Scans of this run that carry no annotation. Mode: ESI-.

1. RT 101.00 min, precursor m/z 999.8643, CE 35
{640.390, 3}
{727.472, 6}
{844.596, 3}
{852.652, 2}
{881.943, 8}
{937.825, 13}
{953.863, 7}
{957.334, 10}
{981.088, 9}
{982.479, 100}

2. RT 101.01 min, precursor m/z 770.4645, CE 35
{267.311, 59}
{275.278, 9}
{279.256, 10}
{293.211, 100}
{311.204, 64}
{349.414, 10}
{354.168, 2}
{415.306, 2}
{429.231, 11}
{434.106, 1}
{440.357, 2}
{447.078, 19}
{476.341, 8}
{490.297, 29}
{508.220, 4}
{539.748, 4}
{540.603, 2}
{569.672, 2}
{584.580, 1}
{593.536, 2}
{621.565, 1}
{660.012, 2}
{662.726, 1}
{663.927, 1}
{667.111, 2}
{696.378, 2}
{709.246, 6}
{710.315, 2}
{711.547, 2}
{724.608, 1}
{725.909, 3}
{727.356, 3}
{732.331, 3}
{734.039, 4}
{751.918, 13}
{752.669, 6}

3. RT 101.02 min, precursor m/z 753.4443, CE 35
{277.332, 6}
{324.089, 3}
{405.269, 4}
{410.428, 6}
{413.249, 3}
{424.275, 3}
{429.736, 7}
{432.493, 3}
{440.692, 3}
{465.253, 4}
{480.550, 8}
{495.227, 3}
{504.498, 3}
{511.338, 3}
{521.585, 4}
{523.309, 5}
{590.254, 4}
{592.195, 3}
{607.618, 4}
{608.441, 3}
{609.164, 4}
{649.465, 3}
{653.610, 4}
{670.409, 3}
{684.721, 2}
{686.307, 7}
{693.674, 10}
{695.555, 3}
{699.946, 6}
{708.113, 100}
{709.813, 3}
{710.461, 3}
{718.655, 7}
{722.804, 3}
{735.744, 17}
{736.592, 8}

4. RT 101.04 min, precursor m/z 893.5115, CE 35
{467.298, 29}
{478.722, 48}
{493.492, 18}
{532.094, 16}
{549.675, 20}
{570.952, 17}
{587.805, 23}
{593.934, 19}
{644.046, 17}
{675.103, 62}
{681.381, 24}
{722.091, 25}
{737.134, 16}
{747.732, 56}
{749.923, 19}
{754.278, 16}
{760.635, 21}
{778.467, 17}
{787.189, 32}
{805.983, 31}
{815.734, 37}
{823.379, 16}
{831.819, 33}
{833.776, 23}
{834.888, 25}
{848.711, 60}
{850.347, 24}
{856.509, 82}
{857.462, 40}
{858.159, 64}
{859.062, 38}
{860.859, 16}
{873.993, 23}
{876.416, 100}
{877.471, 34}
{879.694, 35}

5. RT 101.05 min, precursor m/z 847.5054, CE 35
{255.212, 17}
{269.332, 3}
{287.112, 8}
{305.290, 4}
{323.172, 3}
{379.252, 60}
{397.227, 61}
{415.254, 17}
{421.486, 7}
{543.469, 3}
{569.310, 4}
{585.543, 3}
{591.187, 100}
{609.226, 28}
{635.272, 36}
{653.215, 34}
{676.020, 3}
{700.360, 2}
{701.063, 2}
{710.626, 2}
{741.527, 5}
{759.768, 4}
{783.283, 3}
{789.868, 7}
{797.586, 3}
{801.002, 4}
{801.673, 5}
{802.673, 4}
{803.810, 6}
{805.854, 5}
{811.682, 5}
{814.337, 4}
{819.468, 4}
{827.268, 2}
{828.853, 10}
{829.722, 15}

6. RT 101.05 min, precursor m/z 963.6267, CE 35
{394.040, 24}
{515.092, 69}
{539.772, 20}
{678.366, 28}
{727.211, 66}
{849.847, 18}
{883.879, 58}
{904.026, 38}
{909.564, 28}
{916.385, 31}
{942.823, 100}
{943.923, 20}
{945.184, 40}

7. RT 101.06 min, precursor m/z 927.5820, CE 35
{635.150, 100}
{672.861, 14}
{753.301, 14}
{782.718, 60}
{827.551, 36}
{842.690, 34}
{862.955, 86}
{882.913, 14}
{883.780, 57}
{890.932, 34}
{893.075, 37}
{909.851, 78}
{911.405, 55}
{927.576, 21}

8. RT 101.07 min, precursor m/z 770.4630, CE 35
{249.172, 7}
{267.300, 59}
{275.089, 9}
{275.855, 2}
{279.319, 26}
{293.269, 100}
{311.151, 88}
{336.365, 2}
{340.007, 2}
{349.215, 5}
{354.414, 3}
{412.284, 2}
{415.054, 3}
{429.186, 24}
{433.222, 3}
{440.493, 4}
{446.274, 2}
{447.250, 10}
{476.416, 19}
{490.241, 38}
{505.454, 2}
{508.325, 8}
{509.411, 3}
{608.726, 2}
{647.555, 2}
{680.642, 2}
{686.173, 4}
{695.825, 2}
{710.326, 2}
{716.738, 4}
{724.413, 5}
{725.808, 3}
{726.636, 3}
{727.563, 3}
{751.530, 8}
{752.522, 15}

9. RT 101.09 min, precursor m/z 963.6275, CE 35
{292.903, 23}
{664.573, 37}
{675.206, 22}
{691.094, 31}
{709.853, 18}
{773.307, 15}
{779.602, 54}
{831.457, 23}
{847.824, 9}
{851.627, 28}
{858.081, 19}
{873.656, 15}
{902.888, 19}
{918.221, 28}
{929.507, 100}
{942.910, 46}
{943.877, 16}
{944.804, 37}
{945.550, 25}
{947.907, 42}

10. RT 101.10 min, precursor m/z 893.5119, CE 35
{343.046, 22}
{403.467, 16}
{422.253, 25}
{474.581, 16}
{481.203, 21}
{506.590, 18}
{524.959, 17}
{589.665, 38}
{620.643, 19}
{623.150, 18}
{636.267, 23}
{641.340, 29}
{650.345, 15}
{663.658, 24}
{694.533, 18}
{724.920, 22}
{744.692, 26}
{748.282, 91}
{749.870, 34}
{771.903, 35}
{783.305, 43}
{818.012, 17}
{829.290, 24}
{830.955, 92}
{833.837, 29}
{834.821, 38}
{848.261, 91}
{849.799, 49}
{856.542, 35}
{857.480, 87}
{858.442, 68}
{874.296, 100}
{875.034, 89}
{876.127, 81}
{876.896, 29}
{879.286, 34}

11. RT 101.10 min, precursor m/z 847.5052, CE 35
{287.104, 6}
{301.126, 3}
{379.166, 63}
{397.237, 98}
{415.246, 13}
{424.214, 2}
{433.722, 5}
{439.394, 5}
{442.384, 3}
{504.943, 3}
{537.007, 3}
{591.158, 100}
{609.304, 32}
{613.678, 3}
{634.551, 11}
{635.233, 43}
{653.242, 35}
{678.808, 7}
{703.052, 4}
{712.068, 4}
{741.758, 3}
{749.501, 3}
{760.683, 3}
{762.087, 3}
{784.979, 3}
{785.764, 3}
{787.770, 8}
{789.687, 15}
{801.124, 11}
{803.366, 18}
{804.038, 3}
{809.493, 5}
{811.279, 3}
{819.490, 3}
{829.415, 47}
{830.269, 3}

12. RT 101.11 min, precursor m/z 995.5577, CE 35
{552.713, 14}
{583.711, 55}
{612.972, 31}
{714.447, 19}
{724.567, 18}
{836.022, 47}
{843.878, 21}
{866.639, 69}
{908.042, 17}
{934.540, 18}
{937.628, 59}
{962.356, 25}
{975.319, 27}
{976.506, 10}
{977.657, 92}
{978.585, 100}

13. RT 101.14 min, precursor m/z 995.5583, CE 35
{402.357, 23}
{494.159, 15}
{610.299, 52}
{693.089, 17}
{786.844, 21}
{791.139, 84}
{848.371, 38}
{934.757, 59}
{945.393, 20}
{962.360, 35}
{976.575, 11}
{977.769, 100}
{978.875, 57}

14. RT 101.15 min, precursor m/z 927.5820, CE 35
{379.242, 7}
{386.966, 12}
{397.199, 52}
{509.387, 9}
{564.278, 9}
{609.233, 7}
{653.423, 6}
{672.947, 17}
{687.670, 7}
{792.288, 19}
{856.053, 6}
{862.831, 100}
{882.978, 51}
{884.081, 37}
{910.867, 9}

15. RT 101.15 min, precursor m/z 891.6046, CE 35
{379.132, 85}
{397.230, 68}
{426.089, 15}
{627.452, 8}
{633.685, 18}
{635.220, 88}
{637.295, 35}
{638.324, 11}
{653.247, 39}
{660.297, 11}
{679.457, 14}
{713.372, 26}
{727.812, 27}
{741.434, 11}
{745.719, 43}
{746.781, 13}
{759.656, 10}
{761.534, 9}
{777.737, 13}
{786.907, 11}
{803.617, 12}
{806.991, 10}
{808.732, 14}
{815.348, 9}
{817.554, 11}
{819.592, 12}
{825.097, 9}
{833.892, 11}
{837.606, 17}
{844.561, 15}
{845.785, 14}
{850.778, 7}
{855.586, 8}
{872.952, 30}
{873.666, 100}
{875.512, 16}

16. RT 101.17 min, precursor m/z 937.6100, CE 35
{625.703, 4}
{669.679, 5}
{683.626, 100}
{684.766, 4}
{685.620, 11}
{699.547, 21}
{711.614, 8}
{714.016, 2}
{741.750, 3}
{919.931, 6}
{921.853, 82}
{922.739, 7}
{935.650, 6}

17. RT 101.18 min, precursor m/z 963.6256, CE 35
{423.385, 21}
{596.373, 43}
{651.668, 21}
{699.435, 54}
{709.232, 55}
{736.635, 85}
{789.738, 43}
{799.766, 24}
{857.004, 14}
{891.041, 18}
{902.371, 29}
{905.747, 100}
{918.032, 16}
{925.343, 27}

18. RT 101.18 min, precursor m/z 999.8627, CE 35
{371.019, 8}
{545.613, 2}
{669.490, 4}
{812.709, 2}
{854.522, 5}
{919.499, 2}
{938.755, 4}
{957.014, 10}
{982.516, 100}
{983.415, 19}

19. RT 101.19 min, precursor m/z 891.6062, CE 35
{255.109, 19}
{268.734, 7}
{286.860, 12}
{379.134, 47}
{397.114, 34}
{415.140, 8}
{465.495, 10}
{567.696, 8}
{569.594, 6}
{577.688, 12}
{593.701, 16}
{621.641, 16}
{635.175, 100}
{642.047, 6}
{652.732, 21}
{653.446, 9}
{689.414, 20}
{691.695, 8}
{705.433, 6}
{727.085, 7}
{745.563, 7}
{759.698, 7}
{789.016, 16}
{801.714, 14}
{811.497, 12}
{830.157, 9}
{832.911, 10}
{835.007, 16}
{845.944, 11}
{847.052, 7}
{847.775, 12}
{855.659, 13}
{873.056, 34}
{873.971, 53}
{875.638, 19}
{876.976, 10}

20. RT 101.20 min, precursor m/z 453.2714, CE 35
{271.219, 1}
{351.235, 2}
{365.291, 1}
{377.205, 1}
{389.279, 2}
{390.678, 2}
{393.077, 2}
{395.448, 8}
{407.306, 100}
{408.333, 2}
{409.336, 9}
{417.374, 4}
{434.922, 8}

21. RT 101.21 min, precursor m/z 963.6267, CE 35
{479.379, 45}
{546.394, 25}
{657.635, 32}
{708.117, 35}
{738.476, 38}
{739.951, 31}
{742.079, 30}
{785.701, 50}
{801.455, 20}
{904.040, 74}
{905.106, 20}
{909.666, 39}
{920.169, 18}
{945.027, 85}
{946.425, 100}
{949.771, 75}

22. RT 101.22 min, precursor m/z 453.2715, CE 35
{311.292, 1}
{321.352, 1}
{325.256, 1}
{351.345, 2}
{367.358, 3}
{368.432, 1}
{373.301, 1}
{379.451, 2}
{389.323, 4}
{390.677, 3}
{391.471, 44}
{395.375, 4}
{407.345, 100}
{408.424, 5}
{409.480, 27}
{417.362, 7}
{434.884, 11}
{435.503, 63}

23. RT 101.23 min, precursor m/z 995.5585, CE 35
{659.354, 17}
{714.594, 8}
{719.855, 22}
{785.711, 17}
{854.809, 8}
{966.940, 23}
{977.465, 27}
{978.756, 100}

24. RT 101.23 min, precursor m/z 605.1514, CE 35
{269.025, 100}
{311.094, 5}
{443.096, 5}
{455.255, 2}
{473.148, 31}
{517.149, 1}
{536.038, 1}
{543.509, 2}
{545.152, 39}
{559.297, 3}
{560.634, 4}
{561.641, 5}
{563.126, 67}
{586.402, 2}
{587.368, 8}

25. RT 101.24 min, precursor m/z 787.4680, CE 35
{225.004, 6}
{255.229, 1}
{282.949, 1}
{285.988, 1}
{456.189, 2}
{457.364, 4}
{508.536, 1}
{531.227, 48}
{532.319, 3}
{533.329, 1}
{534.286, 1}
{537.353, 100}
{538.428, 10}
{549.171, 3}
{555.554, 2}
{556.441, 1}
{558.757, 1}
{695.624, 1}
{722.727, 2}
{725.662, 2}
{726.736, 2}
{727.781, 2}
{740.724, 2}
{743.508, 8}
{751.701, 1}
{766.901, 2}
{768.771, 3}
{769.592, 13}
{770.748, 2}

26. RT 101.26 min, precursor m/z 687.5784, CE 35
{271.286, 3}
{279.036, 3}
{280.347, 3}
{281.329, 6}
{299.157, 1}
{301.036, 1}
{409.276, 1}
{427.267, 2}
{435.175, 2}
{449.290, 5}
{464.269, 2}
{520.436, 1}
{528.591, 2}
{571.806, 3}
{583.368, 1}
{586.746, 3}
{599.840, 3}
{602.835, 3}
{603.791, 3}
{607.842, 1}
{625.828, 4}
{627.169, 1}
{641.633, 100}
{643.375, 10}
{651.351, 1}
{655.030, 2}
{669.396, 12}
{670.839, 4}
{671.771, 2}

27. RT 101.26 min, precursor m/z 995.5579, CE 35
{740.630, 8}
{916.334, 6}
{964.007, 6}
{977.404, 6}
{978.424, 100}

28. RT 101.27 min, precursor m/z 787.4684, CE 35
{225.025, 7}
{255.279, 1}
{298.911, 1}
{456.244, 2}
{457.393, 2}
{465.108, 1}
{531.307, 31}
{532.309, 3}
{533.297, 2}
{537.311, 100}
{538.345, 7}
{549.171, 2}
{555.540, 2}
{683.097, 1}
{725.591, 2}
{741.271, 2}
{743.768, 4}
{751.363, 1}
{767.064, 2}
{769.380, 8}
{770.812, 2}
{772.705, 1}

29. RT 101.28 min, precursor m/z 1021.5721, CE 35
{633.823, 47}
{702.506, 80}
{715.418, 31}
{768.747, 68}
{801.909, 34}
{830.712, 37}
{917.064, 100}
{937.746, 35}
{979.371, 66}
{1002.268, 99}
{1004.659, 100}

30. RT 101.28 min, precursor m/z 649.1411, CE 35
{293.157, 3}
{393.231, 5}
{395.112, 10}
{409.799, 5}
{418.283, 4}
{450.377, 6}
{477.749, 4}
{485.508, 4}
{518.669, 5}
{523.169, 7}
{547.287, 13}
{551.134, 12}
{563.133, 6}
{564.683, 9}
{571.574, 3}
{574.367, 8}
{580.905, 4}
{586.768, 16}
{587.778, 31}
{589.267, 12}
{589.869, 4}
{591.141, 15}
{591.921, 5}
{592.992, 9}
{594.495, 44}
{602.344, 8}
{603.789, 16}
{604.734, 46}
{605.449, 100}
{606.402, 5}
{613.042, 15}
{621.417, 5}
{630.387, 41}
{631.587, 91}
{633.069, 6}
{633.729, 14}

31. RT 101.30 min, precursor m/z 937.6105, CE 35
{387.209, 3}
{529.749, 3}
{625.622, 4}
{683.550, 86}
{684.595, 100}
{685.665, 26}
{686.670, 17}
{688.026, 4}
{699.866, 6}
{700.900, 17}
{711.624, 4}
{713.885, 3}
{714.985, 3}
{726.212, 4}
{811.213, 3}
{920.820, 9}
{921.737, 69}
{922.784, 99}
{923.934, 32}
{935.771, 7}

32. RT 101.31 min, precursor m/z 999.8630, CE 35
{545.240, 5}
{667.499, 6}
{669.462, 10}
{905.526, 7}
{910.071, 8}
{940.770, 5}
{981.627, 100}
{982.717, 49}
{996.042, 11}

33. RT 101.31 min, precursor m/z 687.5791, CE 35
{253.115, 2}
{279.296, 3}
{281.344, 8}
{297.242, 2}
{339.283, 1}
{385.318, 1}
{391.162, 1}
{397.454, 1}
{412.159, 1}
{415.270, 1}
{431.349, 5}
{438.914, 1}
{443.083, 2}
{449.312, 4}
{461.419, 2}
{465.705, 1}
{483.328, 2}
{493.458, 2}
{525.352, 1}
{529.716, 2}
{552.770, 2}
{613.368, 1}
{625.257, 3}
{626.381, 1}
{627.547, 1}
{629.663, 2}
{631.383, 1}
{639.573, 1}
{641.653, 100}
{643.349, 8}
{651.343, 6}
{667.189, 1}
{669.565, 5}
{671.355, 2}
{672.170, 1}
{684.571, 1}

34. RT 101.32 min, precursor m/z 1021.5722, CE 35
{391.991, 30}
{639.164, 83}
{699.667, 36}
{849.867, 100}
{854.644, 51}
{863.125, 78}
{887.552, 73}
{905.494, 66}
{936.664, 47}
{946.030, 73}
{1000.950, 89}

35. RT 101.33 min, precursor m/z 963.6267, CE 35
{327.261, 22}
{341.393, 20}
{355.157, 24}
{507.249, 34}
{523.591, 41}
{621.596, 36}
{653.435, 24}
{673.894, 68}
{699.236, 62}
{699.872, 24}
{711.834, 33}
{750.130, 45}
{761.778, 31}
{779.332, 63}
{838.711, 25}
{883.351, 20}
{901.753, 43}
{905.222, 15}
{920.797, 100}
{921.569, 37}
{951.028, 37}

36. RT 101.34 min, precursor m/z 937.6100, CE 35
{371.055, 3}
{429.912, 3}
{608.546, 2}
{625.666, 6}
{626.548, 3}
{683.566, 97}
{684.573, 68}
{685.639, 22}
{686.604, 12}
{687.434, 5}
{699.757, 9}
{700.648, 12}
{701.581, 3}
{711.629, 3}
{712.833, 7}
{728.596, 3}
{764.357, 3}
{852.887, 2}
{892.195, 2}
{894.655, 3}
{919.822, 2}
{920.609, 8}
{921.794, 65}
{922.805, 100}
{923.919, 15}
{935.754, 4}

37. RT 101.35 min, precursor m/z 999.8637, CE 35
{637.504, 4}
{643.788, 23}
{668.091, 13}
{746.545, 12}
{901.467, 5}
{938.176, 5}
{940.396, 9}
{964.082, 4}
{966.603, 6}
{981.323, 67}
{982.392, 100}
{984.173, 17}

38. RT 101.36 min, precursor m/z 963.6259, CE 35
{451.526, 13}
{458.095, 13}
{465.557, 14}
{579.776, 31}
{581.656, 5}
{609.109, 10}
{646.221, 8}
{657.855, 15}
{683.767, 41}
{699.703, 42}
{711.814, 8}
{819.417, 100}
{893.007, 20}
{947.836, 62}
{949.502, 12}
{950.900, 34}

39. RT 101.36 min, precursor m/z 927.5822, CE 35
{397.368, 100}
{398.392, 24}
{586.909, 15}
{636.125, 10}
{652.955, 30}
{653.946, 53}
{727.194, 56}
{770.271, 17}
{783.032, 47}
{847.712, 94}
{864.000, 16}
{865.164, 33}
{901.166, 19}
{909.575, 17}
{910.774, 50}

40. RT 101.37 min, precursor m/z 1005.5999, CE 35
{398.138, 47}
{639.137, 48}
{721.291, 16}
{815.609, 49}
{831.823, 26}
{847.619, 12}
{917.790, 100}
{944.228, 26}
{969.592, 13}
{977.897, 13}
{986.103, 34}
{987.522, 44}
{994.544, 32}
{999.634, 13}
{1000.718, 13}

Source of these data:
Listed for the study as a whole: Petroselinum crispum, blank sample
Acquired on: LTQ-FT (Thermo Fisher Scientific)
Run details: cultivar: Paramount; tissue: shoot; organism: Petroselinum crispum
Dataset: LC-MS analysis of parsley
Accession: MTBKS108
